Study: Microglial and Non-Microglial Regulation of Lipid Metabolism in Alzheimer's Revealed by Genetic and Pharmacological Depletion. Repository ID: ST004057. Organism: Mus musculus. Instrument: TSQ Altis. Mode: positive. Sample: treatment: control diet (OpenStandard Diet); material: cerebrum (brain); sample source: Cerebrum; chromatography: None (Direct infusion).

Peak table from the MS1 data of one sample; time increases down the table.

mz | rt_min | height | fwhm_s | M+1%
714.4 | 6.67 | 3.7e6 | 27 | -
709.4 | 6.67 | 3.7e6 | 27 | 61
693.5 | 6.67 | 3.7e6 | 27 | -
688.5 | 6.67 | 3.6e6 | 26 | -
675.4 | 6.67 | 3.6e6 | 29 | -
763.6 | 6.67 | 3.4e6 | 28 | -
720.5 | 6.67 | 3.3e6 | 26 | -
776.6 | 6.67 | 3.3e6 | 27 | 77
744.6 | 6.67 | 3.2e6 | 26 | -
781.6 | 6.67 | 3.1e6 | 30 | -
735.5 | 6.67 | 3.1e6 | 31 | -
803.6 | 6.67 | 3.1e6 | 26 | -
726.6 | 6.67 | 3.1e6 | 27 | 74
787.6 | 6.67 | 3.0e6 | 27 | -
804.6 | 6.67 | 3.0e6 | 26 | 78
691.4 | 6.67 | 2.9e6 | 30 | -
736.5 | 6.67 | 2.9e6 | 27 | -
700.5 | 6.67 | 2.9e6 | 27 | -
779.5 | 6.67 | 2.9e6 | 26 | -
704.5 | 6.67 | 2.8e6 | 27 | -
730.5 | 6.67 | 2.6e6 | 26 | -
820.6 | 6.67 | 2.5e6 | 26 | -
773.5 | 6.67 | 2.4e6 | 27 | -
823.5 | 6.67 | 2.3e6 | 27 | -
724.5 | 6.67 | 2.3e6 | 33 | -
821.6 | 6.67 | 2.2e6 | 30 | 64
877.7 | 6.67 | 2.1e6 | 27 | 58
853.6 | 6.67 | 2.1e6 | 26 | -
824.6 | 6.67 | 2.1e6 | 27 | 75
800.6 | 6.67 | 2.0e6 | 26 | -
801.6 | 6.67 | 1.9e6 | 33 | -
743.5 | 6.67 | 1.9e6 | 30 | -
797.6 | 6.67 | 1.7e6 | 34 | -
918.7 | 6.67 | 1.6e6 | 28 | 69
847.5 | 6.67 | 1.6e6 | 31 | -
836.6 | 6.67 | 1.3e6 | 32 | -
856.6 | 6.67 | 1.3e6 | 28 | 76
831.6 | 6.67 | 1.1e6 | 37 | -
895.5 | 6.67 | 1.1e6 | 32 | -
876.6 | 6.67 | 1.1e6 | 31 | -
850.7 | 6.67 | 1.0e6 | 34 | -
905.7 | 6.67 | 1.0e6 | 30 | -
921.6 | 6.67 | 9.8e5 | 27 | 59
970.4 | 6.67 | 9.8e5 | 34 | 74
969.3 | 6.67 | 9.6e5 | 27 | -
865.6 | 6.67 | 9.5e5 | 33 | 46
861.6 | 6.67 | 8.6e5 | 30 | -
891.5 | 6.67 | 7.8e5 | 33 | 81
613.5 | 6.68 | 2.4e7 | 27 | 41
658.5 | 6.68 | 6.3e6 | 30 | 38
629.4 | 6.68 | 4.0e6 | 32 | 48
667.3 | 6.68 | 3.6e6 | 30 | -
685.4 | 6.68 | 2.8e6 | 31 | 61
725.5 | 6.68 | 2.2e6 | 34 | -
711.4 | 6.68 | 2.0e6 | 30 | -
687.4 | 6.68 | 1.6e6 | 31 | -
683.5 | 6.68 | 1.5e6 | 33 | -
697.4 | 6.68 | 1.5e6 | 34 | -
897.5 | 6.68 | 1.3e6 | 31 | -
698.4 | 6.68 | 1.2e6 | 34 | -
684.4 | 6.68 | 1.2e6 | 33 | -
843.6 | 6.68 | 9.8e5 | 33 | -
882.6 | 6.68 | 9.2e5 | 31 | 58
845.6 | 6.68 | 8.9e5 | 31 | -
859.7 | 6.68 | 8.8e5 | 27 | -
895.2 | 6.68 | 8.7e5 | 27 | -
925.6 | 6.68 | 8.1e5 | 34 | 54
869.6 | 6.68 | 6.6e5 | 32 | -
947.6 | 6.68 | 6.6e5 | 32 | -
893.6 | 6.68 | 6.3e5 | 31 | 62
873.4 | 6.68 | 6.0e5 | 34 | -
889.5 | 6.68 | 6.0e5 | 37 | -
884.6 | 6.68 | 5.8e5 | 34 | -
880.5 | 6.68 | 5.6e5 | 38 | -
885.5 | 6.68 | 5.5e5 | 36 | -
907.6 | 6.68 | 5.3e5 | 36 | -
902.5 | 6.68 | 5.1e5 | 30 | -
903.6 | 6.68 | 5.1e5 | 30 | -
901.6 | 6.68 | 4.8e5 | 37 | -
932.8 | 6.68 | 4.3e5 | 31 | -
872.6 | 6.68 | 4.1e5 | 38 | -
985.5 | 6.68 | 3.3e5 | 42 | -
939.9 | 6.68 | 3.2e5 | 34 | -
974.5 | 6.68 | 2.9e5 | 36 | -
978.7 | 6.68 | 2.8e5 | 41 | -
990.8 | 6.68 | 2.7e5 | 38 | -
967.9 | 6.68 | 2.1e5 | 30 | -
633.4 | 6.69 | 5.7e6 | 31 | 47
627.4 | 6.69 | 4.9e6 | 30 | 53
649.3 | 6.69 | 4.4e6 | 31 | 50
671.5 | 6.69 | 3.5e6 | 31 | 50
618.5 | 6.69 | 3.2e6 | 31 | 53
612.4 | 6.69 | 3.1e6 | 32 | -
641.4 | 6.69 | 2.9e6 | 33 | 57
669.4 | 6.69 | 2.5e6 | 32 | 59
631.4 | 6.69 | 2.3e6 | 32 | -
662.5 | 6.69 | 2.2e6 | 32 | -
656.5 | 6.69 | 2.2e6 | 31 | -
601.4 | 6.69 | 2.1e6 | 32 | 42
640.4 | 6.69 | 2.1e6 | 32 | -
624.4 | 6.69 | 2.1e6 | 31 | -
625.4 | 6.69 | 2.1e6 | 30 | -
603.4 | 6.69 | 2.0e6 | 33 | -
635.4 | 6.69 | 2.0e6 | 32 | -
645.5 | 6.69 | 1.8e6 | 33 | 56
626.4 | 6.69 | 1.8e6 | 32 | -
606.4 | 6.69 | 1.7e6 | 32 | -
604.4 | 6.69 | 1.7e6 | 32 | -
632.4 | 6.69 | 1.7e6 | 32 | -
643.4 | 6.69 | 1.7e6 | 33 | -
621.4 | 6.69 | 1.6e6 | 34 | 63
600.4 | 6.69 | 1.6e6 | 32 | -
647.4 | 6.69 | 1.6e6 | 34 | -
639.4 | 6.69 | 1.6e6 | 34 | -
655.4 | 6.69 | 1.6e6 | 30 | -
610.4 | 6.69 | 1.6e6 | 31 | -
620.4 | 6.69 | 1.5e6 | 33 | -
654.4 | 6.69 | 1.4e6 | 33 | -
665.4 | 6.69 | 1.3e6 | 34 | -
623.4 | 6.69 | 1.2e6 | 33 | -
608.4 | 6.69 | 1.1e6 | 33 | -
819.3 | 6.69 | 5.1e5 | 29 | -
934.5 | 6.69 | 4.6e5 | 29 | -
972.6 | 6.69 | 4.6e5 | 32 | -
965.6 | 6.69 | 3.9e5 | 31 | 76
957.7 | 6.69 | 3.8e5 | 8 | -
959.7 | 6.69 | 2.9e5 | 13 | -
951.9 | 6.69 | 2.8e5 | 8 | -
953.6 | 6.71 | 4.4e5 | 35 | -
955.7 | 6.71 | 3.9e5 | 34 | -
930.6 | 6.71 | 3.7e5 | 11 | 90
975.7 | 6.71 | 3.2e5 | 41 | -
637.3 | 6.72 | 3.8e6 | 34 | 42
653.4 | 6.72 | 1.7e6 | 34 | -
664.4 | 6.72 | 1.1e6 | 33 | -
863.7 | 6.72 | 6.5e5 | 33 | -
969.6 | 6.72 | 5.3e5 | 8 | -
909.6 | 6.72 | 5.0e5 | 34 | 75
892.6 | 6.72 | 4.6e5 | 38 | -
941.6 | 6.72 | 4.5e5 | 35 | 82
967.7 | 6.72 | 4.2e5 | 10 | 82
918.5 | 6.72 | 4.1e5 | 32 | -
981.7 | 6.72 | 3.7e5 | 34 | 85
915.5 | 6.72 | 3.5e5 | 6 | 82
977.7 | 6.72 | 3.2e5 | 6 | -
948.5 | 6.72 | 3.1e5 | 33 | -
663.5 | 6.73 | 1.6e6 | 34 | -
786.6 | 6.73 | 9.7e5 | 38 | -
883.3 | 6.73 | 5.5e5 | 8 | -
939.1 | 6.73 | 3.3e5 | 11 | -
963.2 | 6.73 | 3.2e5 | 13 | -
945.0 | 6.73 | 2.1e5 | 14 | -
870.6 | 6.75 | 6.9e5 | 6 | -
927.7 | 6.75 | 4.1e5 | 35 | -
973.5 | 6.75 | 3.5e5 | 36 | -
890.0 | 6.75 | 2.7e5 | 4 | -
823.3 | 6.76 | 7.7e5 | 5 | -
955.4 | 6.76 | 3.3e5 | 34 | -
901.0 | 6.76 | 3.0e5 | 11 | -
958.3 | 6.76 | 2.6e5 | 8 | -
990.0 | 6.76 | 2.6e5 | 7 | -
992.0 | 6.76 | 2.4e5 | 6 | -
699.6 | 6.77 | 7.6e5 | 6 | -
913.9 | 6.77 | 4.7e5 | 32 | -
993.6 | 6.77 | 2.5e5 | 42 | -
912.2 | 6.77 | 2.3e5 | 6 | -
953.0 | 6.77 | 2.0e5 | 7 | -
608.2 | 6.79 | 5.6e5 | 12 | -
923.1 | 6.79 | 3.4e5 | 8 | -
885.8 | 6.79 | 3.3e5 | 12 | -
935.3 | 6.79 | 2.6e5 | 13 | -
625.9 | 6.80 | 5.6e5 | 6 | -
621.8 | 6.80 | 5.5e5 | 7 | -
845.7 | 6.80 | 3.8e5 | 12 | -
870.2 | 6.81 | 3.1e5 | 15 | -
914.4 | 6.81 | 2.6e5 | 5 | -
924.1 | 6.83 | 2.6e5 | 12 | -
857.1 | 6.83 | 2.6e5 | 7 | -
970.0 | 6.83 | 2.2e5 | 4 | -
890.2 | 6.84 | 2.4e5 | 6 | -
951.0 | 6.84 | 2.0e5 | 11 | -
667.5 | 6.85 | 6.0e5 | 7 | -
919.2 | 6.85 | 2.8e5 | 3 | -
942.9 | 6.85 | 2.7e5 | 10 | -
954.9 | 6.85 | 2.5e5 | 8 | -
908.3 | 6.85 | 2.3e5 | 6 | -
933.1 | 6.85 | 2.2e5 | 8 | -
603.6 | 6.87 | 6.8e5 | 7 | -
851.2 | 6.87 | 3.0e5 | 5 | -
979.3 | 6.87 | 2.6e5 | 8 | -
977.5 | 6.87 | 2.5e5 | 16 | -
855.9 | 6.87 | 2.3e5 | 7 | -
992.3 | 6.88 | 2.7e5 | 6 | -
928.1 | 6.88 | 2.7e5 | 7 | -
979.9 | 6.89 | 2.3e5 | 4 | -
893.0 | 6.89 | 2.0e5 | 5 | -
659.2 | 6.91 | 4.2e5 | 6 | -
929.8 | 6.92 | 3.4e5 | 42 | -
702.0 | 6.93 | 3.9e5 | 7 | -
899.8 | 6.93 | 3.7e5 | 16 | -
